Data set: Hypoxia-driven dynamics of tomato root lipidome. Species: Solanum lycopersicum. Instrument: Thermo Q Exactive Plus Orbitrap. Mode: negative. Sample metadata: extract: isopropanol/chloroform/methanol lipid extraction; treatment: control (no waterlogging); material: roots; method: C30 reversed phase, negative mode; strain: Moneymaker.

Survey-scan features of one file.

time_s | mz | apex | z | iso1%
330 | 429.1951 | 9.2e4 | - | -
330 | 116.9689 | 8.9e4 | - | -
331 | 130.9277 | 5.0e5 | - | -
331 | 385.2321 | 4.4e5 | - | -
331 | 158.9675 | 2.1e5 | - | -
331 | 375.2753 | 2.1e5 | 1 | 25
331 | 115.9154 | 1.9e5 | - | -
331 | 537.3163 | 9.0e4 | - | -
333 | 325.2385 | 3.0e5 | - | -
333 | 665.3592 | 1.2e5 | - | -
333 | 498.9701 | 1.1e5 | - | -
333 | 377.1639 | 1.1e5 | - | -
333 | 483.2655 | 9.0e4 | - | -
333 | 591.3328 | 8.9e4 | - | -
333 | 387.2479 | 8.7e4 | - | -
333 | 505.3327 | 7.9e4 | - | -
334 | 279.2331 | 6.8e5 | - | -
334 | 419.2377 | 2.9e5 | 1 | 29
334 | 492.1828 | 1.9e5 | 1 | 45
334 | 422.1619 | 1.4e5 | - | -
334 | 468.3054 | 1.2e5 | 1 | 39
334 | 158.9832 | 1.1e5 | - | -
334 | 412.2513 | 1.0e5 | - | -
334 | 248.9602 | 8.9e4 | - | -
334 | 543.3051 | 8.3e4 | 1 | 47
336 | 112.9801 | 1.2e5 | - | -
336 | 472.1985 | 1.1e5 | 1 | 46
337 | 144.9295 | 1.0e5 | - | -
341 | 197.9505 | 4.0e5 | - | -
341 | 313.2388 | 1.4e5 | - | -
342 | 386.1405 | 2.6e5 | 1 | 26
342 | 341.1426 | 2.0e5 | - | -
344 | 115.9159 | 1.8e5 | - | -
345 | 411.2478 | 3.9e5 | - | -
345 | 116.9237 | 1.5e5 | - | -
347 | 130.9277 | 4.8e5 | - | -
347 | 265.1446 | 1.4e5 | - | -
347 | 408.3351 | 9.9e4 | - | -
349 | 533.2149 | 2.2e5 | 1 | 46
349 | 158.9815 | 1.4e5 | - | -
349 | 144.9283 | 1.3e5 | - | -
350 | 374.2356 | 7.8e5 | 1 | 11
350 | 487.2251 | 2.7e5 | 1 | 26
350 | 115.9152 | 2.0e5 | - | -
350 | 375.2277 | 1.4e5 | - | -
350 | 144.9165 | 1.2e5 | - | -
353 | 473.2844 | 6.7e5 | 1 | 28
353 | 459.2691 | 1.2e5 | 1 | 34
353 | 575.3677 | 9.7e4 | - | -
353 | 633.2673 | 9.0e4 | - | -
353 | 519.2901 | 8.5e4 | - | -
355 | 159.0410 | 9.1e4 | - | -
357 | 457.3173 | 8.0e4 | - | -
358 | 144.9790 | 9.6e4 | - | -
360 | 561.3522 | 7.6e5 | 1 | 39
360 | 130.9277 | 5.1e5 | - | -
360 | 115.9149 | 2.0e5 | - | -
361 | 448.1561 | 2.1e5 | - | -
361 | 607.3581 | 2.0e5 | 1 | 46
361 | 571.4005 | 1.3e5 | 1 | 53
361 | 116.9237 | 1.2e5 | - | -
361 | 721.3350 | 1.2e5 | - | -
361 | 685.3780 | 8.3e4 | - | -
363 | 475.2459 | 1.5e5 | 1 | 29
363 | 144.9164 | 1.3e5 | - | -
363 | 116.8860 | 9.3e4 | - | -
363 | 675.3451 | 9.1e4 | 1 | 58
365 | 497.2845 | 9.5e4 | - | -
365 | 158.9106 | 9.5e4 | - | -
366 | 100.9245 | 5.9e5 | - | -
366 | 115.9152 | 1.9e5 | - | -
366 | 412.1561 | 1.4e5 | 1 | 23
366 | 665.3577 | 1.4e5 | - | -
366 | 403.1584 | 1.0e5 | 1 | 27
366 | 449.1585 | 8.5e4 | - | -
366 | 613.3471 | 8.5e4 | 1 | 40
368 | 367.1584 | 9.1e4 | - | -
368 | 494.1836 | 8.7e4 | - | -
369 | 433.3174 | 1.5e5 | 1 | 25
371 | 399.2478 | 1.3e5 | 1 | 26
371 | 244.8486 | 9.3e4 | - | -
373 | 517.3323 | 2.9e5 | 1 | 44
373 | 685.4411 | 1.8e5 | 1 | 58
373 | 703.4517 | 9.0e4 | 1 | 66
377 | 117.9238 | 2.6e5 | - | -
377 | 377.2734 | 1.5e5 | - | -
381 | 471.3328 | 9.9e4 | - | -
384 | 599.3677 | 2.7e5 | 1 | 46
387 | 100.9245 | 5.6e5 | - | -
387 | 112.9462 | 9.3e4 | - | -
387 | 158.9108 | 8.9e4 | - | -
387 | 116.8870 | 7.9e4 | - | -
387 | 113.0241 | 7.9e4 | - | -
389 | 115.9160 | 1.6e5 | - | -
389 | 287.9037 | 1.1e5 | - | -
389 | 144.9176 | 1.0e5 | - | -
390 | 299.2593 | 2.4e5 | 1 | 20
392 | 211.0794 | 3.2e5 | 1 | 12
393 | 144.9283 | 1.0e5 | - | -
395 | 372.3121 | 2.6e5 | 1 | 27
395 | 115.9152 | 1.9e5 | - | -
395 | 158.9088 | 1.8e5 | - | -
395 | 115.8788 | 1.8e5 | - | -
395 | 112.9803 | 1.3e5 | - | -
395 | 112.9450 | 1.2e5 | - | -
395 | 486.2886 | 1.1e5 | - | -
396 | 367.1917 | 7.1e5 | 1 | 25
396 | 144.8659 | 9.4e4 | - | -
398 | 401.2633 | 2.3e5 | 1 | 28
398 | 603.2359 | 2.0e5 | 1 | 44
400 | 561.3522 | 4.4e5 | 1 | 42
400 | 158.9813 | 2.2e5 | - | -
400 | 115.9232 | 2.1e5 | - | -
400 | 489.2946 | 1.0e5 | 1 | 34
401 | 659.4262 | 1.1e5 | 1 | 46
404 | 193.0374 | 9.7e4 | - | -
404 | 679.3737 | 7.9e4 | - | -
406 | 575.3381 | 5.2e5 | 1 | 32
406 | 134.9206 | 3.1e5 | - | -
406 | 485.3486 | 3.0e5 | 1 | 26
406 | 115.9160 | 1.9e5 | - | -
406 | 115.9603 | 1.9e5 | - | -
406 | 689.3159 | 1.9e5 | 1 | 36
406 | 113.0232 | 1.6e5 | - | -
406 | 607.3579 | 1.3e5 | - | -
406 | 559.3367 | 1.2e5 | 1 | 52
406 | 655.3578 | 9.6e4 | - | -
406 | 157.9834 | 7.9e4 | - | -
408 | 381.2803 | 5.7e5 | 1 | 32
408 | 255.2330 | 4.9e5 | 1 | 17
408 | 301.2386 | 2.9e5 | - | -
408 | 353.1640 | 2.5e5 | - | -
408 | 115.9152 | 2.1e5 | - | -
408 | 514.1333 | 2.1e5 | 1 | 49
408 | 159.0400 | 2.0e5 | - | -
408 | 610.3908 | 2.0e5 | - | -
408 | 328.0044 | 1.3e5 | - | -
408 | 371.1533 | 9.9e4 | - | -
408 | 116.9230 | 8.5e4 | - | -
409 | 158.9677 | 2.6e5 | - | -
409 | 398.1615 | 1.7e5 | - | -
409 | 158.9799 | 1.6e5 | - | -
409 | 475.2790 | 1.3e5 | - | -
409 | 248.9604 | 1.2e5 | - | -
409 | 162.9302 | 1.1e5 | - | -
409 | 166.9776 | 1.0e5 | - | -
409 | 511.3001 | 7.9e4 | - | -
411 | 433.2531 | 5.5e5 | 1 | 22
411 | 147.9201 | 2.9e5 | - | -
411 | 473.2844 | 9.9e4 | - | -
412 | 547.2307 | 4.1e5 | 1 | 54
412 | 501.2409 | 3.9e5 | 1 | 36
412 | 475.3278 | 7.9e4 | - | -
416 | 158.9103 | 1.9e5 | - | -
416 | 115.8790 | 1.9e5 | - | -
416 | 112.9801 | 1.4e5 | - | -
416 | 144.8659 | 1.0e5 | - | -
416 | 116.8863 | 9.2e4 | - | -
417 | 100.9245 | 5.9e5 | - | -
417 | 669.3947 | 1.4e5 | - | -
422 | 499.3643 | 7.7e5 | - | -
422 | 116.9237 | 1.3e5 | - | -
422 | 158.9077 | 1.1e5 | - | -
424 | 655.1596 | 6.8e5 | 1 | 47
424 | 313.0787 | 2.6e5 | - | -
424 | 113.0232 | 1.9e5 | - | -
424 | 159.0395 | 1.7e5 | - | -
424 | 577.3539 | 1.3e5 | - | -
424 | 165.0399 | 8.0e4 | - | -
425 | 130.9277 | 4.8e5 | - | -
425 | 327.2543 | 2.8e5 | 1 | 25
425 | 379.1795 | 1.2e5 | - | -
425 | 424.1774 | 1.1e5 | - | -
425 | 540.1490 | 1.0e5 | - | -
425 | 747.3135 | 8.1e4 | - | -
427 | 281.2487 | 5.5e5 | 1 | 24
427 | 604.3853 | 1.6e5 | - | -
427 | 459.2691 | 1.0e5 | - | -
427 | 701.3090 | 9.3e4 | 1 | 66
428 | 715.3759 | 5.5e5 | 1 | 46
428 | 115.8797 | 1.6e5 | - | -
428 | 483.2653 | 1.4e5 | - | -
428 | 144.8667 | 8.3e4 | - | -
430 | 413.2636 | 5.9e5 | 1 | 27
433 | 561.3103 | 3.8e5 | 1 | 39
433 | 423.2479 | 3.6e5 | 1 | 33
433 | 144.9163 | 1.3e5 | - | -
433 | 112.9460 | 1.1e5 | - | -
433 | 116.8868 | 8.7e4 | - | -
435 | 117.9239 | 2.7e5 | - | -
435 | 115.9152 | 2.1e5 | - | -
435 | 144.9275 | 1.1e5 | - | -
436 | 500.3678 | 2.6e5 | 1 | 24
436 | 525.3798 | 9.2e4 | - | -
440 | 130.9277 | 4.8e5 | - | -
441 | 508.3409 | 2.7e5 | 1 | 23
441 | 144.9280 | 1.4e5 | - | -
443 | 116.8857 | 9.6e4 | - | -
443 | 433.3322 | 8.8e4 | - | -
444 | 571.3367 | 2.8e5 | 1 | 36
444 | 115.9608 | 1.6e5 | - | -
444 | 106.9171 | 9.3e4 | - | -
444 | 116.9691 | 8.3e4 | - | -
444 | 144.9801 | 8.2e4 | - | -
448 | 159.0409 | 1.4e5 | - | -
448 | 158.9108 | 1.3e5 | - | -
449 | 369.1740 | 1.9e5 | - | -
449 | 118.9314 | 1.6e5 | - | -
449 | 473.2846 | 1.1e5 | 1 | 26
451 | 112.9804 | 1.3e5 | - | -
452 | 414.1718 | 2.2e5 | 1 | 26
452 | 158.9675 | 1.9e5 | - | -
452 | 377.2734 | 1.8e5 | - | -
452 | 887.5899 | 1.1e5 | - | -
452 | 386.1768 | 9.0e4 | - | -
455 | 115.9152 | 2.2e5 | - | -
455 | 193.9310 | 7.9e4 | - | -
457 | 507.3116 | 4.6e5 | 1 | 36
457 | 115.9595 | 2.0e5 | - | -
457 | 116.9679 | 1.1e5 | - | -
459 | 114.9327 | 8.4e5 | - | -
459 | 403.3066 | 1.6e5 | 1 | 27
459 | 144.9788 | 1.0e5 | - | -
460 | 130.9278 | 5.8e5 | - | -
460 | 457.2261 | 9.5e4 | - | -
460 | 324.2265 | 8.2e4 | - | -
462 | 480.2918 | 4.0e5 | 1 | 24
462 | 577.2201 | 2.7e5 | 1 | 32
462 | 115.8798 | 1.9e5 | - | -
462 | 643.3913 | 1.6e5 | 1 | 53
462 | 163.0283 | 1.5e5 | - | -
462 | 160.9901 | 1.5e5 | - | -
462 | 112.9805 | 1.3e5 | - | -
462 | 635.2833 | 1.1e5 | - | -
462 | 955.5972 | 8.6e4 | 1 | 89
463 | 501.3380 | 8.3e4 | 1 | 45
467 | 603.3628 | 3.5e5 | 1 | 42
467 | 115.9405 | 1.2e5 | - | -
468 | 513.3798 | 1.4e5 | 1 | 38
468 | 655.3887 | 1.0e5 | 1 | 42
468 | 116.9692 | 8.1e4 | - | -
470 | 605.4059 | 2.4e5 | - | -
471 | 533.3057 | 2.0e5 | 1 | 28
471 | 647.2829 | 1.9e5 | 1 | 56
471 | 601.2930 | 1.3e5 | 1 | 33
473 | 561.2461 | 3.2e5 | 1 | 40
473 | 561.3793 | 1.5e5 | 1 | 51
473 | 641.4276 | 1.4e5 | 1 | 34
473 | 642.3475 | 1.4e5 | - | -
473 | 116.8861 | 9.9e4 | - | -
473 | 264.1969 | 9.9e4 | - | -
473 | 482.3639 | 9.5e4 | - | -
473 | 528.3694 | 8.7e4 | - | -
475 | 447.2689 | 4.6e5 | 1 | 22
475 | 515.2561 | 2.6e5 | 1 | 38
475 | 115.9157 | 1.9e5 | - | -
475 | 112.9805 | 1.5e5 | - | -
475 | 579.3481 | 1.2e5 | - | -
475 | 655.3580 | 1.1e5 | - | -
476 | 525.3159 | 5.1e5 | 1 | 35
476 | 116.9237 | 1.5e5 | - | -
476 | 364.2944 | 1.4e5 | - | -
478 | 158.9815 | 2.1e5 | - | -
478 | 592.3941 | 8.1e4 | - | -
479 | 173.9254 | 2.2e5 | - | -
481 | 115.9236 | 2.3e5 | - | -
481 | 158.9090 | 1.8e5 | - | -
481 | 112.9883 | 1.7e5 | - | -
481 | 210.9160 | 9.5e4 | - | -
483 | 645.3945 | 4.2e5 | - | -
483 | 515.3313 | 2.1e5 | 1 | 44
483 | 365.2852 | 1.2e5 | 1 | 37
484 | 363.2908 | 6.8e5 | - | -
484 | 691.4002 | 2.0e5 | - | -
484 | 115.9154 | 1.8e5 | - | -
484 | 158.9799 | 1.7e5 | - | -
484 | 144.9799 | 7.8e4 | - | -
486 | 317.2851 | 4.5e5 | 1 | 21
486 | 427.2788 | 3.8e5 | 1 | 24
486 | 159.0406 | 1.8e5 | - | -
486 | 115.9605 | 1.7e5 | - | -
487 | 112.9804 | 1.6e5 | - | -
487 | 513.3158 | 8.3e4 | - | -
487 | 320.0786 | 8.1e4 | - | -
487 | 505.3357 | 8.1e4 | - | -
489 | 130.9277 | 5.0e5 | - | -
489 | 441.0472 | 9.7e4 | - | -
489 | 257.9083 | 9.0e4 | - | -
491 | 304.8986 | 1.4e5 | - | -
491 | 112.9808 | 1.3e5 | - | -
492 | 646.3978 | 1.9e5 | - | -
492 | 805.3774 | 1.3e5 | 1 | 61
492 | 144.9164 | 1.2e5 | - | -
492 | 692.4035 | 1.1e5 | - | -
492 | 627.4480 | 8.1e4 | 1 | 55
494 | 605.4062 | 2.8e5 | 1 | 47
494 | 330.9501 | 1.0e5 | - | -
495 | 753.5034 | 1.3e5 | - | -
495 | 144.9781 | 9.3e4 | - | -
497 | 655.4433 | 3.3e5 | 1 | 41
497 | 115.8799 | 1.3e5 | - | -
497 | 144.9282 | 1.3e5 | - | -
497 | 132.9259 | 9.8e4 | - | -
499 | 547.3432 | 8.0e5 | 1 | 35
499 | 100.9245 | 6.1e5 | - | -
499 | 732.2100 | 8.8e4 | - | -
499 | 159.9817 | 8.3e4 | - | -
500 | 491.3209 | 6.6e5 | 1 | 28
500 | 643.4305 | 9.8e4 | 1 | 35
500 | 585.3524 | 7.8e4 | - | -
502 | 437.3426 | 8.1e4 | - | -
503 | 671.4101 | 1.5e5 | - | -
503 | 639.4640 | 1.5e5 | 1 | 38
503 | 717.4156 | 9.5e4 | - | -
505 | 522.3566 | 1.6e5 | 1 | 31
505 | 565.3473 | 8.3e4 | - | -
506 | 734.4767 | 1.2e5 | - | -
506 | 712.4453 | 8.7e4 | - | -
510 | 842.5551 | 9.2e4 | - | -
511 | 541.3471 | 2.4e5 | 1 | 41
511 | 539.3311 | 8.4e4 | - | -
513 | 485.3428 | 1.8e5 | - | -
513 | 771.5145 | 1.0e5 | 1 | 52
514 | 112.9801 | 1.6e5 | - | -
514 | 711.4417 | 1.2e5 | - | -
514 | 144.9163 | 1.1e5 | - | -
514 | 655.3587 | 8.3e4 | - | -
516 | 100.9246 | 5.7e5 | - | -
516 | 130.9278 | 4.7e5 | - | -
516 | 641.4637 | 1.7e5 | - | -
516 | 116.9237 | 1.3e5 | - | -
518 | 114.9327 | 7.7e5 | - | -
518 | 729.1785 | 7.7e5 | 1 | 64
518 | 165.0399 | 2.6e5 | - | -
518 | 327.2906 | 1.6e5 | - | -
518 | 754.5054 | 1.3e5 | 1 | 43
518 | 239.0595 | 1.1e5 | - | -
518 | 313.0788 | 1.1e5 | - | -
519 | 513.3798 | 1.7e5 | 1 | 38
519 | 144.9794 | 9.7e4 | - | -
521 | 669.4592 | 6.8e5 | 1 | 40
521 | 226.9782 | 2.1e5 | - | -
524 | 660.4488 | 9.9e4 | 1 | 48
524 | 132.9255 | 8.8e4 | - | -
526 | 144.8654 | 9.9e4 | - | -
527 | 501.3160 | 3.1e5 | 1 | 37
527 | 399.3481 | 8.4e4 | - | -
530 | 667.4310 | 2.7e5 | 1 | 50
530 | 112.9804 | 1.5e5 | - | -
530 | 144.9165 | 1.1e5 | - | -
530 | 330.8572 | 1.1e5 | - | -
532 | 485.0417 | 6.1e5 | 1 | 33
532 | 461.2848 | 4.5e5 | 1 | 37
532 | 575.2619 | 3.3e5 | 1 | 26
532 | 541.3472 | 2.3e5 | - | -
532 | 529.2719 | 2.1e5 | 1 | 24
532 | 485.3426 | 1.8e5 | - | -
532 | 542.1647 | 1.5e5 | 1 | 47
532 | 551.3414 | 1.2e5 | - | -
532 | 335.8560 | 1.1e5 | - | -
532 | 713.4365 | 9.5e4 | - | -
534 | 130.9278 | 5.5e5 | - | -
534 | 158.9814 | 2.6e5 | - | -
534 | 118.9351 | 2.4e5 | - | -
534 | 115.9594 | 2.2e5 | - | -
534 | 159.0387 | 2.2e5 | - | -
534 | 328.0585 | 2.0e5 | - | -
534 | 248.9604 | 1.2e5 | - | -
534 | 158.9834 | 1.1e5 | - | -
534 | 523.4159 | 9.5e4 | - | -
534 | 643.1789 | 8.2e4 | 1 | 62
534 | 727.4882 | 7.8e4 | 1 | 72
535 | 114.9328 | 8.3e5 | - | -
535 | 100.9245 | 6.1e5 | - | -
535 | 158.9088 | 2.3e5 | 1 | 10
535 | 115.9247 | 1.7e5 | - | -
535 | 327.0653 | 1.5e5 | - | -
535 | 389.3429 | 9.8e4 | - | -
535 | 162.9302 | 8.8e4 | - | -
537 | 429.1897 | 5.5e5 | 1 | 18
537 | 102.9306 | 3.0e5 | - | -
537 | 158.9688 | 2.1e5 | - | -
537 | 381.1953 | 1.8e5 | - | -
537 | 146.9379 | 1.3e5 | - | -
537 | 144.9586 | 1.3e5 | - | -
537 | 333.8561 | 1.1e5 | - | -
537 | 426.1929 | 1.0e5 | - | -
537 | 202.8569 | 9.5e4 | - | -
538 | 329.2699 | 4.6e5 | 1 | 16
538 | 593.4062 | 4.5e5 | 1 | 46
538 | 136.8905 | 3.7e5 | - | -
538 | 221.8784 | 2.2e5 | - | -
538 | 515.3315 | 2.2e5 | 1 | 36
538 | 184.8890 | 1.6e5 | - | -
538 | 188.8869 | 1.3e5 | - | -
538 | 334.8550 | 1.3e5 | - | -
538 | 192.8897 | 1.1e5 | - | -
538 | 567.5358 | 1.0e5 | - | -
538 | 116.9691 | 1.0e5 | - | -
538 | 399.1845 | 9.3e4 | - | -
